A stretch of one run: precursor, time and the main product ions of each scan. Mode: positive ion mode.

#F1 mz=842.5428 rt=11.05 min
226.950 100
362.925 36
702.856 34
839.482 31
566.891 24
265.965 23
430.909 22
840.518 22
839.553 21
840.598 18
442.310 16
673.893 16
838.837 15
703.875 15
770.853 15
494.567 14
771.477 14
522.311 13
475.314 13
291.238 12
818.222 12
497.302 12
788.515 12
805.551 12
839.832 12
446.287 11
388.853 11
705.835 11

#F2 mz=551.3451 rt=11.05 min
481.269 100
534.529 61
548.573 53
549.579 50
465.249 46
265.172 44
278.287 44
245.914 39
131.074 38
482.259 38
527.978 36
284.293 34
256.259 33
287.152 33
265.958 32
269.209 32
296.327 32
297.246 32
312.297 31
468.186 31
477.778 31
298.348 30
179.066 30
266.283 30
439.001 30
484.271 30
548.448 30
158.894 29

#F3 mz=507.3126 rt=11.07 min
437.239 100
505.526 69
438.233 56
301.164 54
441.294 51
505.315 46
249.155 38
356.099 38
464.516 38
442.305 36
271.149 34
443.311 34
469.331 34
417.734 33
225.217 32
472.252 31
504.317 31
421.216 31
496.309 31
238.855 29
489.416 29
282.143 28
443.789 28
439.272 27
166.089 27
226.955 27
269.098 27
282.320 27

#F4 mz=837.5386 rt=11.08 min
837.550 100
226.952 16
634.459 10
566.894 10
702.860 7
430.913 6
364.935 6
498.908 6
806.021 5
265.962 5
635.462 5
835.602 4
771.476 4
341.135 4
606.454 4
772.486 4
494.556 4
322.145 4
391.330 4
397.916 4
200.073 3
359.901 3
424.785 3
634.872 3
334.212 3
392.334 3
636.422 3
90.982 3

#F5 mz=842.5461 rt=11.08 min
838.555 100
839.552 62
226.953 58
362.921 31
839.486 29
842.554 21
702.860 18
617.508 18
840.503 17
838.846 15
837.556 14
840.554 14
389.257 13
245.165 13
806.303 13
555.347 12
294.979 11
591.396 11
693.947 11
158.964 11
480.553 11
510.320 11
566.893 11
635.404 10
839.254 10
249.016 10
374.833 10
575.871 10

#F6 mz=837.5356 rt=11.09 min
226.952 100
566.892 95
634.456 50
158.964 50
362.927 50
702.873 49
391.329 48
430.915 43
635.458 42
392.329 38
770.850 35
498.909 34
817.550 32
834.614 30
294.936 26
835.544 25
771.478 24
817.050 24
835.587 23
438.509 22
606.460 21
835.663 21
621.416 20
506.344 20
834.792 20
244.138 19
413.296 19
390.259 18

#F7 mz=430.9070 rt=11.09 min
226.952 100
158.963 29
429.330 23
415.243 16
149.025 15
227.957 14
184.887 12
287.146 10
133.088 9
150.105 9
359.880 9
296.862 8
428.230 8
229.071 8
387.226 8
75.992 8
429.223 8
265.966 7
361.119 7
411.392 7
252.879 7
313.322 7
167.032 7
190.902 7
307.194 7
228.954 7
391.196 7
360.099 6

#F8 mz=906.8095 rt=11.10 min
226.951 100
837.542 48
494.562 44
903.575 43
362.925 27
904.583 26
401.940 23
430.909 20
838.554 17
838.841 16
158.961 15
438.499 14
702.856 14
421.171 13
840.497 12
241.165 12
748.696 11
839.561 11
227.955 11
268.123 11
902.590 11
904.397 11
611.378 10
700.869 10
184.895 10
614.403 10
837.918 10
391.810 10

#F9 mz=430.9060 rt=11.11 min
226.951 100
429.318 21
158.964 15
227.955 7
311.293 6
362.926 5
428.242 4
149.023 4
127.146 4
428.732 3
176.973 3
222.145 3
221.164 3
228.950 3
261.123 3
428.261 3
428.381 3
133.087 3
294.183 3
371.223 3
261.976 3
320.864 3
415.253 3
318.866 3
352.200 3
184.886 2
347.023 2
265.158 2

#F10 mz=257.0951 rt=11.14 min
257.099 100
189.086 8
255.127 4
221.187 4
255.194 4
169.049 4
157.952 4
163.119 4
187.088 4
196.146 4
217.168 3
70.019 3
101.940 3
215.132 3
184.083 3
239.148 3

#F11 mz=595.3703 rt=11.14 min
497.275 100
498.280 55
226.953 26
362.927 22
254.283 22
252.874 19
509.266 18
499.281 18
554.341 18
441.218 16
592.455 16
553.341 15
191.108 15
243.122 14
403.358 13
526.288 13
271.152 13
321.209 13
320.895 11
513.296 11
538.587 11
227.093 11
441.272 11
465.455 11
291.153 10
593.595 10
158.967 10
320.865 10

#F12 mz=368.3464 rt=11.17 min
368.351 100
282.316 99
326.342 83
327.345 16
283.312 14
308.329 14
352.353 10
233.110 10
162.023 10
324.341 10
325.328 10
298.307 9
328.354 9
330.189 9
350.268 9
312.330 8
352.230 8
301.170 8
144.102 8
162.149 8
280.300 8
329.209 8
366.190 8
134.999 7
158.967 7
309.333 7
331.282 7
365.254 7

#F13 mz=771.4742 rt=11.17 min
226.950 100
498.897 67
769.509 43
362.926 40
430.912 39
634.872 39
158.965 38
566.887 37
769.755 36
769.255 35
265.970 32
735.968 19
533.336 18
607.397 18
652.428 18
429.857 17
317.212 16
755.239 16
336.939 16
705.419 16
499.901 15
682.460 15
769.010 15
515.874 15
531.340 15
636.425 15
651.437 15
745.676 15

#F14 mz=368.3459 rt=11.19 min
326.342 100
282.315 96
283.318 53
308.332 38
129.988 18
327.346 17
226.948 15
290.847 12
323.031 12
184.894 12
324.328 12
101.060 11
230.991 11
312.324 11
332.826 11
284.323 11
314.305 11
126.113 10
366.134 10
159.140 10
283.189 10
269.745 10
301.173 10
333.259 10
197.984 10
366.270 10
281.925 9
302.179 9

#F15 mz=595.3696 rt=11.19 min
525.290 100
252.880 58
509.264 56
226.948 55
430.921 54
563.358 51
497.283 49
492.542 47
237.224 44
259.118 42
256.978 41
284.833 41
362.924 41
275.172 41
453.416 40
592.877 40
130.019 39
174.085 39
347.787 39
521.587 39
282.202 37
293.286 37
498.277 37
559.364 37
490.199 36
253.825 35
331.169 35
334.240 35

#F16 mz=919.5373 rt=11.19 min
919.547 100
543.307 63
226.953 52
663.346 51
603.328 48
789.996 42
677.978 33
544.304 32
265.118 31
279.191 25
784.790 23
664.360 21
916.557 21
442.313 20
469.332 20
604.335 20
650.827 20
305.225 19
566.890 19
257.099 19
223.062 19
815.551 19
634.871 18
763.526 18
294.958 17
348.140 17
636.436 17
248.112 17

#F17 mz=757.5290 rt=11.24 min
755.456 100
226.954 75
744.247 49
743.738 46
755.004 43
743.507 41
504.340 36
540.380 34
744.470 33
663.435 33
744.731 33
248.179 32
754.502 32
671.934 32
696.246 32
690.068 31
707.244 31
252.075 30
634.912 30
716.670 30
158.968 30
393.293 29
194.119 29
732.981 29
754.747 29
265.968 28
583.355 28
632.337 28

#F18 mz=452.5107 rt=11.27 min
452.517 100
450.738 11
246.920 11
394.244 11
450.466 10
450.970 10
413.279 9
373.335 9
188.072 8
201.046 8
226.263 8
422.327 8
387.198 8
329.177 8
391.140 8
450.501 8
314.962 8
254.276 7
391.184 7

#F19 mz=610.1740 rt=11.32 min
355.070 100
356.067 49
267.000 37
281.051 32
221.083 28
282.318 25
520.572 22
222.081 22
147.067 20
400.982 20
357.073 18
166.916 17
418.995 16
415.039 15
299.066 15
606.618 14
358.059 14
607.481 14
607.039 13
371.109 13
149.048 13
192.925 12
267.997 12
474.940 12
155.032 11
226.954 11
345.973 11
607.429 11

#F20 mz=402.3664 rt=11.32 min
150.091 100
265.963 77
138.067 53
240.896 42
337.238 42
184.886 37
221.972 36
105.079 33
129.984 33
132.083 33
190.899 33
236.982 33
342.861 33
399.255 33
363.013 32
388.974 32
238.904 30
400.294 30
399.311 29
334.008 29
400.847 29
158.962 24

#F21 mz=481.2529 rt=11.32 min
441.300 100
226.951 60
256.309 40
478.517 40
479.254 40
442.296 37
478.800 34
254.295 31
227.198 30
434.332 29
242.278 29
336.260 29
479.382 29
479.438 29
412.196 28
413.259 28
444.237 28
351.367 27
446.274 27
465.425 27
289.193 26
296.132 26
445.370 25
359.129 24
478.273 24
158.974 24
270.320 24
256.259 23

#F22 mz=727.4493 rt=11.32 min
727.460 100
320.862 17
685.428 17
725.446 12
725.427 11
226.951 11
252.877 10
536.661 10
430.910 9
568.386 9
555.372 9
295.701 9
101.064 8
698.852 8
692.437 8
263.185 8
725.740 8
331.209 8
309.167 8
624.667 8
179.068 7
543.367 7
686.416 7
707.216 7
684.963 7
519.864 7
584.387 7
707.963 7

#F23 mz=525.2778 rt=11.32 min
522.593 100
523.599 46
184.891 24
522.332 23
388.848 21
320.857 20
340.349 16
370.403 16
353.217 15
436.479 15
215.178 15
249.918 15
439.831 15
463.687 15
225.163 14
291.054 14
505.375 14
252.882 14
481.303 14
465.348 13
381.152 13
489.490 13
523.457 13
455.277 12
455.330 12
523.283 12
265.960 12
407.196 12

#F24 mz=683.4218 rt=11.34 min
683.430 100
226.956 7
367.349 7
558.357 7
437.488 6
369.251 6
235.758 6
605.373 6
442.318 6
233.809 6
669.152 6
681.532 6
670.687 5
207.096 5
217.203 5
158.963 5
640.334 5
666.431 5
319.239 5
333.335 5
331.196 5
670.198 5
141.081 5
275.162 5
454.328 5
611.436 5
616.456 5
521.422 5

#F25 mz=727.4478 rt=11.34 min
724.490 100
723.503 69
184.889 66
725.552 66
252.875 62
707.486 62
313.166 59
712.572 58
685.444 58
725.433 57
179.121 55
363.252 53
359.230 53
417.762 52
707.719 52
724.994 51
699.068 49
214.132 48
609.396 48
699.257 48
656.363 47
723.966 47
226.950 47
422.920 47
539.343 46
575.386 46
409.755 44
592.379 44

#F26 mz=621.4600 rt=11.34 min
619.394 100
618.453 68
619.403 56
619.494 53
394.265 44
207.097 40
619.458 40
270.314 39
533.380 38
362.933 35
158.964 35
407.275 34
337.197 33
477.348 33
180.900 32
267.826 32
361.138 32
605.917 32
139.039 31
469.377 31
490.331 31
618.526 31
417.933 30
484.969 30
283.230 29
335.258 29
435.309 29
211.058 28

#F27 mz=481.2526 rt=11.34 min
441.297 100
226.953 86
277.909 53
442.300 47
254.288 45
446.281 45
479.427 45
289.118 44
166.091 42
479.297 42
106.948 41
271.123 41
465.536 41
479.500 41
463.405 40
479.362 39
125.096 38
369.415 37
268.289 36
396.139 36
479.231 36
243.122 35
479.537 35
329.198 34
410.218 34
419.326 34
347.895 33
226.252 32

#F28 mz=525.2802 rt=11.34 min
522.597 100
523.602 52
184.887 38
522.320 27
226.952 25
320.867 21
282.326 19
458.405 19
298.304 17
388.845 16
256.267 16
441.167 16
357.144 15
437.242 15
510.492 15
523.549 15
204.170 15
122.096 14
256.968 14
298.345 14
523.268 14
218.128 14
252.878 14
393.430 14
459.087 14
268.299 13
312.324 13
385.242 13

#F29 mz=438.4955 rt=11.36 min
173.075 100
304.972 93
184.897 91
158.967 89
217.101 89
226.958 87
312.241 87
359.366 87
158.152 80
334.008 80
186.217 74
436.348 74
299.147 70
395.328 69

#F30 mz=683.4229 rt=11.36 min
226.955 100
680.403 64
679.482 54
467.820 53
613.333 52
681.518 50
139.072 49
681.685 47
129.996 47
457.315 46
604.336 46
155.090 44
620.059 44
605.422 42
517.326 42
308.265 40
649.396 40
664.463 39
258.211 38
311.288 38
371.254 38
287.142 37
347.161 37
411.239 37
529.415 36
670.693 36
173.128 36
417.165 36

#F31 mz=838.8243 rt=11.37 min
226.952 100
158.963 40
702.862 35
566.890 31
362.924 27
430.906 27
294.948 22
498.898 18
771.489 18
805.590 16
772.492 15
795.016 14
673.918 14
802.238 14
156.983 13
161.115 13
599.336 13
424.268 13
514.338 13
806.624 13
259.174 12
324.212 12
494.656 12
634.873 12
836.512 12
215.143 12
306.869 12
794.800 12

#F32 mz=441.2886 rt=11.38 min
439.506 100
438.501 98
438.239 26
439.254 13
439.225 12
275.109 9
439.397 9
218.111 9
395.332 9
156.124 9
439.105 9
127.148 9
406.213 9
129.987 8
265.953 8
391.187 8
386.122 8
242.281 7
310.355 7
262.911 7
388.770 7

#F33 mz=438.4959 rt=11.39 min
301.170 100
166.086 40
149.024 38
199.094 36
129.989 33
421.407 31
304.214 29
405.463 29
242.291 28
236.134 28
315.149 28
104.067 27
376.345 26
370.974 26
160.141 25
300.964 24
395.336 24

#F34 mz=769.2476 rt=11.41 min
226.953 100
498.900 55
362.924 53
430.915 52
634.878 47
566.888 41
767.521 40
702.861 32
757.494 20
495.563 20
766.533 19
494.564 18
158.965 18
567.898 17
689.983 16
673.706 15
765.314 15
499.901 15
756.251 14
740.982 14
673.458 13
732.646 13
765.997 13
186.130 13
266.177 13
764.571 13
696.209 12
757.751 12

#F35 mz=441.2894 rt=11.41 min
438.499 100
441.294 82
439.506 58
438.239 14
439.237 9
438.412 8
245.065 7
439.341 7
240.269 7
315.157 7
304.975 7
217.107 7
317.088 7
406.215 7
438.292 7
439.277 7
137.093 7
260.891 6
246.113 6
303.146 6
415.236 6
287.166 6
424.210 6
349.155 6
226.955 5
275.099 5
439.780 5
372.178 5

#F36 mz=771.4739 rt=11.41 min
771.482 100
226.953 76
769.505 63
769.001 40
769.267 30
362.923 27
769.752 26
430.911 26
634.860 21
158.966 20
702.865 19
498.897 18
337.110 17
294.955 15
768.564 15
758.006 14
634.896 13
428.266 11
465.313 11
475.305 11
109.105 11
759.096 11
482.797 10
758.241 10
707.513 10
270.186 10
756.065 10
768.497 10

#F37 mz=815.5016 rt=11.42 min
815.510 100
226.952 16
494.572 14
813.496 12
811.572 8
769.781 8
194.119 8
750.504 7
673.102 7
769.008 7
794.550 7
223.127 7
265.960 7
497.311 7
135.004 7
676.923 7
90.976 7
268.866 7
485.416 7
798.775 7
505.336 7
635.388 7
641.906 7
278.277 7
410.863 7
646.463 7
704.519 7
731.466 7

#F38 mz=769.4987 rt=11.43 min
226.952 100
634.874 73
430.913 64
498.898 47
566.885 42
766.550 40
362.925 40
702.855 29
732.982 26
158.961 25
767.524 22
482.820 21
733.233 19
750.750 19
499.907 19
742.874 18
763.505 18
725.997 18
129.095 17
265.962 17
657.925 17
718.669 17
766.728 17
767.503 17
741.883 17
755.983 17
766.138 17
736.255 16

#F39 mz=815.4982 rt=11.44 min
226.950 100
769.765 75
430.909 54
693.978 53
751.464 52
441.310 48
105.073 46
599.390 46
209.041 43
495.566 43
302.199 42
526.336 42
795.763 42
732.748 41
200.950 40
436.169 40
503.325 40
533.241 40
795.550 40
261.219 39
632.286 39
270.976 38
378.227 38
466.671 38
522.327 38
366.232 37
606.888 37
683.963 37

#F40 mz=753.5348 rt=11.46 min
497.307 100
469.275 35
498.311 30
239.232 27
732.749 23
579.444 22
683.416 21
727.876 21
751.499 19
685.443 19
440.294 19
245.125 18
583.884 18
665.384 18
504.992 17
736.488 17
329.235 17
732.987 17
109.105 16
356.294 16
366.230 16
542.343 16
728.096 16
733.985 16
447.915 16
97.051 16
325.271 16
733.216 16

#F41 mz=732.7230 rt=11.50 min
226.951 100
430.914 91
729.454 84
566.888 82
729.468 65
730.438 60
696.223 54
265.963 53
728.332 46
695.458 45
158.967 45
718.221 45
728.457 45
720.393 41
695.846 35
569.314 35
708.053 34
362.921 34
585.226 33
730.632 33
696.715 33
596.839 32
490.340 32
715.487 31
592.805 31
727.255 31
716.872 30
726.995 30

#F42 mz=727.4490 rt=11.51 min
226.948 100
685.439 92
592.812 81
696.225 77
725.748 77
451.955 74
509.821 74
657.365 74
117.097 67
319.876 67
208.068 65
244.166 65
389.713 65
579.041 65
291.187 64
585.713 64
707.217 63
504.317 62
208.134 61
695.951 61
395.245 60
679.935 58
693.476 58
696.468 58
185.886 57
207.096 57
417.260 56
365.904 55

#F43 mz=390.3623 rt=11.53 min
283.169 100
226.961 89
331.171 87
388.272 87
177.111 84
324.133 82
388.386 80
304.982 78

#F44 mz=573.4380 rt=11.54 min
573.446 100
570.319 33
571.428 19
245.159 13
282.276 13
540.361 10
137.093 10
329.242 10
440.866 9
305.128 9
437.226 9
493.426 9
495.558 9
121.084 9
507.020 9
333.219 9
438.158 8
153.129 8
294.210 8
512.417 8
515.331 8
549.621 8
571.518 8
87.942 8
221.975 8
372.974 8
570.524 8
133.091 8

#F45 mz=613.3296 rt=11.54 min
613.337 100
611.417 19
611.492 15
611.350 14
268.302 10
158.974 10
269.215 10
183.104 9
147.065 9
271.129 9
513.233 9
359.212 9
481.151 9
294.945 9
221.087 8
446.286 8
483.257 8
500.151 8
225.166 8
610.435 8
491.218 8
453.446 8
463.280 8
282.316 7
326.068 7
491.377 7
571.323 7
312.311 7

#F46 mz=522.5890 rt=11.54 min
522.594 100
520.580 26
480.517 19
184.889 18
242.247 18
155.074 17
457.332 15
254.280 15
468.207 14
177.114 13
253.062 13
519.864 13
267.269 13
519.311 13
340.341 13
520.232 13
520.836 12
127.141 12
493.223 12
502.482 12
177.087 12
321.866 12
355.341 12
252.888 11
452.400 11
178.111 11
257.271 11
226.958 11

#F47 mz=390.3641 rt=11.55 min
390.369 100
343.097 6
388.231 6
215.985 6
203.943 5
387.375 5
388.441 5
213.079 5
387.218 5
88.889 5
189.083 5
264.268 5
344.145 5
252.167 5
387.279 4
371.219 3

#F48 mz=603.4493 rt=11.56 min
601.345 100
484.786 99
265.962 93
362.918 86
291.192 84
469.945 79
490.301 76
566.348 74
129.989 73
293.207 73
419.253 71
292.193 69
601.482 69
241.189 67
315.177 67
377.253 67
399.864 67
122.091 66
470.346 66
362.948 64
213.192 63
437.241 63
600.437 63
430.927 61
364.923 60
501.389 60
526.294 60
237.970 59

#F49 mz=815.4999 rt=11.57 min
815.509 100
226.951 22
447.380 13
733.471 11
135.020 10
455.311 10
382.268 9
786.526 9
650.939 9
330.229 9
795.793 9
311.931 9
769.290 9
335.884 9
769.505 9
795.002 9
740.798 8
197.975 8
277.183 8
711.537 8
717.800 8
796.014 8
185.089 8
535.344 8
271.087 8
346.990 8
362.921 8
769.765 8

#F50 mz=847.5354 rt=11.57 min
779.561 100
780.565 50
847.542 30
781.571 20
494.573 13
843.529 13
807.996 13
368.396 12
831.051 12
844.942 11
801.543 10
844.536 10
480.313 9
791.267 9
627.421 9
845.509 9
265.973 9
832.205 9
369.389 8
333.951 8
209.039 8
844.492 8
302.167 8
827.526 8
831.579 8
371.269 7
550.555 7
555.915 7

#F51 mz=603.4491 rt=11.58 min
226.951 100
401.944 84
291.189 66
601.478 54
469.926 48
173.085 45
566.462 41
601.335 38
430.915 34
601.436 34
363.294 32
158.968 28
488.771 27
601.621 26
335.257 25
191.141 25
534.441 25
141.126 24
271.139 24
127.146 24
365.844 24
562.433 24
329.256 23
600.592 23
156.112 22
362.948 22
501.438 22
333.950 22

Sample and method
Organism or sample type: Cyanobacteria
Mass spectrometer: maXis
Study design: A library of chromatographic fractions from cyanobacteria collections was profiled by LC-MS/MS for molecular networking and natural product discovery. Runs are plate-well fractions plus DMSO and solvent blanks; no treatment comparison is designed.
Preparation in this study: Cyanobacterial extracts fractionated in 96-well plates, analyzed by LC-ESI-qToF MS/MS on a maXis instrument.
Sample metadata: method: LC-ESI-qToF MS/MS, maXis
Study: Cyanobacteria
